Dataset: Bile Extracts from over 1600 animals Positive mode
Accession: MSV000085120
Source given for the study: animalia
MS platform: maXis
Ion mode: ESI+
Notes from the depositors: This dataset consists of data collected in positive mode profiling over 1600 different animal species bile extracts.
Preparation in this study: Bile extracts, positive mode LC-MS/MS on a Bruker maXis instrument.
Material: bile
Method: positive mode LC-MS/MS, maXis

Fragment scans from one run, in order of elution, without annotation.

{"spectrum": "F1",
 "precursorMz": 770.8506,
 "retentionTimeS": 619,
 "mzs": [158.965, 200.956, 226.951, 227.953, 294.937, 362.925, 430.914],
 "intensities": [17, 3, 100, 4, 10, 15, 6]}

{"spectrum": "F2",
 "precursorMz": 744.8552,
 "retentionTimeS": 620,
 "mzs": [158.963, 200.952, 201.959, 226.910, 226.954, 270.982, 336.930, 337.936, 362.926, 404.911],
 "intensities": [8, 100, 7, 5, 49, 29, 34, 7, 9, 8]}

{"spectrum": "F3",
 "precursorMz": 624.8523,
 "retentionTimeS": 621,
 "mzs": [158.968, 200.956, 216.921, 218.920, 226.954, 540.015, 558.003, 558.034, 622.026, 623.039],
 "intensities": [60, 29, 74, 30, 83, 31, 13, 13, 100, 24]}

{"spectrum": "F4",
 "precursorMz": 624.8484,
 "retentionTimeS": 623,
 "mzs": [158.966, 200.957, 216.926, 218.917, 226.953, 415.976, 540.004, 558.026, 622.031, 623.033],
 "intensities": [27, 22, 31, 7, 35, 9, 20, 10, 100, 16]}

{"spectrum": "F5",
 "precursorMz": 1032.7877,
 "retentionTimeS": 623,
 "mzs": [200.955, 216.919, 226.952, 270.979, 352.899, 362.928, 420.891, 430.917, 488.884, 624.839],
 "intensities": [20, 21, 100, 20, 29, 31, 34, 23, 19, 15]}

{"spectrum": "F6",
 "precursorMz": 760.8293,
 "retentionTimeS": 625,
 "mzs": [158.967, 200.953, 216.925, 218.919, 226.953, 270.969, 294.944, 352.903, 362.919, 420.879],
 "intensities": [34, 10, 32, 12, 100, 10, 7, 21, 9, 11]}

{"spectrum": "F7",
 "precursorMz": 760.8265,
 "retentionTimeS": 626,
 "mzs": [158.965, 200.957, 216.924, 218.923, 226.952, 294.935, 352.895, 362.928, 420.895, 430.921],
 "intensities": [28, 20, 43, 6, 100, 6, 11, 10, 5, 7]}

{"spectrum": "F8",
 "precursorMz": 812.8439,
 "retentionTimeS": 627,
 "mzs": [135.003, 158.968, 200.955, 226.955, 268.965, 270.983, 294.945, 336.932, 362.927, 404.915],
 "intensities": [16, 28, 100, 49, 12, 34, 12, 62, 11, 27]}

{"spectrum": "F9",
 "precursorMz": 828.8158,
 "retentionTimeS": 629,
 "mzs": [158.963, 200.951, 216.924, 218.921, 226.950, 294.927, 352.900, 354.897, 362.929, 420.887],
 "intensities": [8, 19, 33, 12, 100, 10, 20, 10, 12, 13]}

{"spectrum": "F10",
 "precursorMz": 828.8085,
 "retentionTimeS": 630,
 "mzs": [158.968, 200.953, 216.923, 226.952, 294.936, 336.930, 352.900, 354.892, 362.934, 430.907],
 "intensities": [23, 16, 33, 100, 8, 8, 17, 9, 9, 9]}

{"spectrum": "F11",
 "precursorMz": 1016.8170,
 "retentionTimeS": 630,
 "mzs": [158.962, 200.952, 226.946, 270.984, 336.932, 362.924, 404.918, 472.905, 474.909, 540.878],
 "intensities": [24, 39, 100, 31, 38, 14, 40, 31, 17, 19]}

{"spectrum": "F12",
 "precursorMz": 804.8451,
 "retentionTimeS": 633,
 "mzs": [158.964, 200.948, 216.925, 226.953, 294.942, 336.935, 362.928, 394.906, 430.918, 498.910],
 "intensities": [16, 6, 5, 100, 12, 7, 24, 5, 23, 6]}

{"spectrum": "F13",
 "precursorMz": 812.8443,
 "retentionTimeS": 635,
 "mzs": [158.959, 200.954, 226.951, 227.950, 265.968, 270.980, 336.925, 352.887, 404.899, 472.901],
 "intensities": [20, 100, 85, 12, 11, 42, 57, 11, 11, 21]}

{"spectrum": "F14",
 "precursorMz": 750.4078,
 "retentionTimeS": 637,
 "mzs": [135.005, 158.959, 216.926, 226.923, 226.952, 270.980, 709.381, 710.384, 711.385, 712.389],
 "intensities": [8, 10, 14, 8, 39, 9, 100, 46, 44, 20]}

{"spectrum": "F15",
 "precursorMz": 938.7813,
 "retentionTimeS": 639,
 "mzs": [158.965, 200.955, 216.921, 226.954, 270.981, 294.943, 362.934, 430.916, 498.877, 498.912],
 "intensities": [17, 13, 7, 100, 8, 7, 28, 13, 8, 12]}

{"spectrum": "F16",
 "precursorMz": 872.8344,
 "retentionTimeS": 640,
 "mzs": [158.971, 200.953, 226.950, 294.934, 336.930, 362.927, 430.863, 430.912, 498.902, 566.894],
 "intensities": [17, 8, 100, 13, 13, 40, 9, 53, 15, 9]}

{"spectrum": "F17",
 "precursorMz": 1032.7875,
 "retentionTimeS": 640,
 "mzs": [158.967, 216.926, 226.953, 270.979, 294.938, 352.871, 362.915, 420.884, 430.920, 472.905],
 "intensities": [12, 25, 100, 11, 10, 10, 23, 31, 19, 10]}

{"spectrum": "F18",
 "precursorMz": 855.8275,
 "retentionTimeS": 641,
 "mzs": [158.966, 200.955, 216.925, 226.892, 226.951, 243.940, 311.934, 362.927, 430.915, 587.535],
 "intensities": [22, 15, 6, 8, 100, 14, 8, 33, 14, 7]}

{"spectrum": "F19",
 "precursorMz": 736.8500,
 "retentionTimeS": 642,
 "mzs": [135.000, 158.965, 200.950, 226.953, 258.955, 260.948, 270.978, 294.934, 362.932, 430.892],
 "intensities": [6, 27, 6, 100, 6, 9, 13, 15, 17, 11]}

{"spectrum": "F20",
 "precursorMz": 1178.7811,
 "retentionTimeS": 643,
 "mzs": [226.953, 362.880, 362.930, 430.915, 498.852, 498.896, 566.891, 634.878, 702.877, 770.866],
 "intensities": [100, 14, 35, 77, 14, 43, 45, 28, 14, 19]}

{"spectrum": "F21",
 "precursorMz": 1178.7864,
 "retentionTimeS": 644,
 "mzs": [226.952, 294.922, 362.927, 430.913, 498.896, 566.891, 567.890, 634.885, 702.870, 771.845],
 "intensities": [84, 10, 57, 100, 51, 36, 11, 19, 31, 11]}

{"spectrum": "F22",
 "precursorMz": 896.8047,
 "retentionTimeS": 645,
 "mzs": [158.963, 200.951, 216.922, 226.914, 226.951, 270.978, 352.895, 362.928, 420.888, 430.910],
 "intensities": [23, 16, 23, 13, 100, 19, 27, 20, 20, 17]}

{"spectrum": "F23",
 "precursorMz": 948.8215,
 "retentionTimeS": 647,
 "mzs": [158.963, 200.954, 226.951, 270.975, 294.931, 336.903, 336.930, 362.926, 404.912, 472.903],
 "intensities": [20, 56, 100, 16, 15, 17, 37, 22, 29, 21]}

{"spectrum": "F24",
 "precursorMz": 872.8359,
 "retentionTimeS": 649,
 "mzs": [158.965, 200.949, 226.911, 226.952, 294.943, 362.925, 394.886, 430.909, 498.903, 566.877],
 "intensities": [24, 12, 9, 100, 11, 43, 7, 37, 10, 10]}

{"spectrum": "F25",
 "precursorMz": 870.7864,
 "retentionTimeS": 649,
 "mzs": [158.969, 200.940, 216.924, 226.951, 227.964, 256.912, 294.934, 362.928, 430.914, 498.905],
 "intensities": [7, 6, 5, 100, 3, 3, 11, 18, 16, 3]}

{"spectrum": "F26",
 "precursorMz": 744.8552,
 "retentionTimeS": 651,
 "mzs": [135.004, 158.966, 200.955, 226.952, 265.959, 270.981, 336.869, 336.923, 404.913, 472.893],
 "intensities": [10, 19, 100, 40, 10, 31, 11, 55, 19, 16]}

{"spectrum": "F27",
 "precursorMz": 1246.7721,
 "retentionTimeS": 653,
 "mzs": [226.953, 294.938, 362.923, 430.913, 498.893, 566.890, 634.880, 702.867, 770.841, 838.822],
 "intensities": [100, 15, 36, 74, 24, 31, 42, 43, 17, 16]}

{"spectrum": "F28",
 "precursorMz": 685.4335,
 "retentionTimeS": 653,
 "mzs": [158.966, 200.957, 216.927, 226.945, 276.954, 279.006, 343.230, 345.038, 422.868, 685.429],
 "intensities": [9, 9, 7, 19, 11, 7, 6, 9, 7, 100]}

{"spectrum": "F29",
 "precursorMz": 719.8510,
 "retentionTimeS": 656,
 "mzs": [158.968, 174.956, 176.069, 200.956, 226.951, 242.942, 243.939, 244.983, 281.997, 311.009],
 "intensities": [42, 10, 14, 19, 100, 7, 29, 8, 7, 7]}

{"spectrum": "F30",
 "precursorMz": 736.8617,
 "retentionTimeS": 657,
 "mzs": [135.009, 158.964, 200.919, 200.947, 226.952, 227.957, 244.986, 294.915, 362.932, 430.912],
 "intensities": [6, 34, 5, 9, 100, 7, 5, 7, 19, 10]}

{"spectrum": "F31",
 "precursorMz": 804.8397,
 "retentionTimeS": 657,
 "mzs": [158.964, 226.949, 270.976, 294.936, 362.927, 430.916, 433.998, 498.902, 566.826, 566.874],
 "intensities": [13, 100, 8, 9, 33, 19, 4, 17, 4, 5]}

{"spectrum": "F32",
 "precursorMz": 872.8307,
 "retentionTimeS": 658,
 "mzs": [158.959, 226.953, 270.975, 294.937, 362.926, 430.914, 437.186, 498.910, 540.892, 634.877],
 "intensities": [15, 100, 6, 11, 41, 41, 6, 17, 8, 7]}

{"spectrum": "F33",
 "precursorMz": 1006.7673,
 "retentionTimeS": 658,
 "mzs": [158.966, 226.952, 294.939, 336.926, 362.928, 430.910, 498.901, 566.886, 634.877, 702.859],
 "intensities": [21, 100, 7, 10, 37, 32, 9, 11, 7, 8]}

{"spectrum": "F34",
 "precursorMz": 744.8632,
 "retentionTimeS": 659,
 "mzs": [135.003, 158.966, 200.926, 200.952, 226.951, 268.928, 270.979, 336.929, 362.918, 404.903],
 "intensities": [12, 25, 16, 100, 55, 10, 51, 38, 10, 13]}

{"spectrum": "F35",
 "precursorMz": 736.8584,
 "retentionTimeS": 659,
 "mzs": [158.966, 226.953, 227.957, 268.964, 270.987, 294.941, 327.968, 362.925, 430.905, 498.898],
 "intensities": [24, 100, 12, 5, 5, 10, 4, 22, 18, 5]}

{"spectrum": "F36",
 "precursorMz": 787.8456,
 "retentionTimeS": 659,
 "mzs": [158.963, 176.071, 184.074, 200.957, 226.950, 243.943, 294.940, 336.922, 362.905, 430.903],
 "intensities": [17, 12, 12, 12, 100, 14, 8, 8, 10, 6]}

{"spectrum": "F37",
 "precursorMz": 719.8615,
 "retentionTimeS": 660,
 "mzs": [158.970, 176.068, 200.957, 226.954, 243.884, 243.936, 244.949, 312.044, 336.931, 362.922],
 "intensities": [21, 10, 26, 100, 7, 24, 7, 11, 7, 8]}

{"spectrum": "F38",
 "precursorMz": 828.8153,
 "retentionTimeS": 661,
 "mzs": [135.005, 158.962, 176.076, 200.957, 216.928, 226.951, 270.987, 294.938, 420.885, 430.904],
 "intensities": [9, 27, 9, 21, 32, 100, 9, 17, 11, 11]}

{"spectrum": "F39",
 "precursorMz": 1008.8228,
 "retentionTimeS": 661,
 "mzs": [158.963, 226.907, 226.952, 294.933, 362.925, 430.917, 498.889, 566.878, 634.842, 634.877],
 "intensities": [19, 14, 100, 16, 64, 55, 22, 26, 12, 19]}

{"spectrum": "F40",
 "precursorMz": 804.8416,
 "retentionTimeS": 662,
 "mzs": [158.968, 226.952, 227.956, 294.936, 336.921, 362.924, 430.915, 498.908, 566.873, 634.879],
 "intensities": [9, 100, 6, 9, 6, 23, 27, 5, 5, 4]}

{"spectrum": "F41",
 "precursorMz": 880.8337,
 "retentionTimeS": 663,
 "mzs": [158.970, 200.951, 226.953, 270.976, 336.926, 362.926, 404.930, 472.868, 474.933, 540.888],
 "intensities": [22, 46, 100, 48, 44, 20, 15, 11, 15, 12]}

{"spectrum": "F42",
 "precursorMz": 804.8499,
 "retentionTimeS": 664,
 "mzs": [158.966, 200.948, 226.952, 270.979, 362.926, 430.908, 472.903, 498.900, 566.879, 770.864],
 "intensities": [21, 6, 100, 5, 30, 25, 6, 10, 8, 6]}

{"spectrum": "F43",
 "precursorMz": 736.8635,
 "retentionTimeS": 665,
 "mzs": [158.966, 200.952, 226.951, 227.954, 294.939, 295.945, 362.919, 430.911, 431.915, 566.898],
 "intensities": [17, 6, 100, 6, 9, 5, 24, 11, 6, 6]}

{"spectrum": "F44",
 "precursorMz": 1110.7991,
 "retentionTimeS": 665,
 "mzs": [158.970, 226.952, 362.923, 430.911, 431.913, 498.900, 566.887, 634.870, 702.850, 770.853],
 "intensities": [11, 97, 66, 100, 13, 49, 39, 32, 17, 15]}

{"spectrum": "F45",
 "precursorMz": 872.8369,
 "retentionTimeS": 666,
 "mzs": [158.967, 226.951, 270.969, 294.941, 362.927, 430.914, 498.890, 566.895, 634.881, 702.875],
 "intensities": [9, 100, 8, 15, 77, 49, 19, 9, 15, 9]}

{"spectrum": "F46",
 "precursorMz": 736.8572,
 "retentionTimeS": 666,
 "mzs": [158.962, 226.952, 227.956, 294.936, 362.920, 430.846, 430.906, 566.893, 691.512, 702.850],
 "intensities": [10, 100, 6, 13, 16, 4, 18, 4, 4, 4]}

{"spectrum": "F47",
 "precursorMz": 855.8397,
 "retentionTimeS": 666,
 "mzs": [158.964, 200.950, 226.953, 227.958, 243.944, 244.974, 294.942, 362.924, 447.895, 498.899],
 "intensities": [24, 9, 100, 17, 23, 8, 12, 11, 14, 9]}

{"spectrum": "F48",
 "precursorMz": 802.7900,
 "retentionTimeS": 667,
 "mzs": [135.003, 158.965, 226.950, 270.980, 294.920, 294.947, 324.921, 362.917, 430.902, 498.886],
 "intensities": [6, 28, 100, 7, 10, 11, 7, 24, 14, 9]}

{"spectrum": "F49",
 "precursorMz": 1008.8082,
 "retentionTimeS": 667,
 "mzs": [158.967, 226.951, 243.943, 294.919, 362.924, 430.901, 431.903, 498.905, 566.888, 906.828],
 "intensities": [8, 100, 9, 9, 38, 44, 9, 24, 18, 8]}

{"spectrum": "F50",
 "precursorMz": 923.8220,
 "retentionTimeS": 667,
 "mzs": [226.955, 227.948, 243.937, 311.013, 311.918, 362.891, 362.932, 379.920, 430.927, 447.891],
 "intensities": [100, 9, 21, 8, 8, 10, 41, 13, 16, 16]}

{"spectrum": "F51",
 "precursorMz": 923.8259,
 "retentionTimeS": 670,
 "mzs": [158.968, 226.951, 243.941, 270.971, 311.928, 362.894, 362.927, 430.915, 447.898, 498.883],
 "intensities": [25, 100, 20, 11, 12, 14, 17, 21, 14, 16]}

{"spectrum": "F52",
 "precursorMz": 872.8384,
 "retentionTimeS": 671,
 "mzs": [158.965, 200.954, 226.953, 294.937, 362.874, 362.923, 430.906, 498.904, 566.891, 634.894],
 "intensities": [14, 7, 100, 7, 12, 53, 29, 8, 9, 6]}

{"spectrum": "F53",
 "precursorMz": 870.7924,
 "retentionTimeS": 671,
 "mzs": [158.968, 200.955, 226.952, 270.976, 294.936, 362.855, 362.931, 430.881, 430.916, 498.913],
 "intensities": [20, 7, 100, 5, 8, 5, 24, 5, 17, 7]}

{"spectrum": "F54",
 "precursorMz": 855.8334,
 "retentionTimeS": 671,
 "mzs": [158.965, 226.951, 243.938, 270.976, 310.929, 311.916, 312.035, 362.923, 379.910, 430.903],
 "intensities": [17, 100, 31, 8, 8, 8, 12, 25, 10, 13]}

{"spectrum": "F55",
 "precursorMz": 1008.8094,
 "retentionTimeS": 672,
 "mzs": [158.963, 226.952, 243.944, 362.927, 430.911, 462.945, 464.897, 498.901, 566.889, 702.836],
 "intensities": [15, 100, 9, 38, 63, 9, 11, 31, 34, 9]}

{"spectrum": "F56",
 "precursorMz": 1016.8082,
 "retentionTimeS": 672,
 "mzs": [158.967, 200.957, 226.949, 270.973, 336.927, 362.925, 404.875, 430.908, 472.890, 540.896],
 "intensities": [23, 33, 100, 27, 34, 17, 16, 17, 18, 22]}

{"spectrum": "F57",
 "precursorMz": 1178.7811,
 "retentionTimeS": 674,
 "mzs": [158.967, 226.950, 362.921, 430.911, 431.920, 498.901, 566.881, 634.869, 702.855, 770.851],
 "intensities": [17, 74, 47, 100, 18, 49, 65, 18, 25, 19]}

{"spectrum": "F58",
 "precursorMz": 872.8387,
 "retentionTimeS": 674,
 "mzs": [158.965, 200.938, 226.953, 227.952, 294.937, 362.930, 430.907, 498.912, 566.879, 634.857],
 "intensities": [13, 7, 100, 9, 14, 39, 38, 11, 12, 6]}

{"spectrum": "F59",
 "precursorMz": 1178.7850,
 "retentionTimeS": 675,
 "mzs": [158.960, 226.949, 294.938, 362.926, 430.912, 498.904, 566.883, 634.871, 702.842, 838.842],
 "intensities": [19, 88, 21, 63, 100, 65, 45, 37, 21, 21]}

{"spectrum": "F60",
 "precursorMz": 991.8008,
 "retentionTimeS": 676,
 "mzs": [158.960, 200.953, 226.953, 243.946, 294.933, 362.923, 379.922, 430.908, 447.903, 498.895],
 "intensities": [8, 15, 100, 7, 9, 16, 9, 19, 9, 11]}
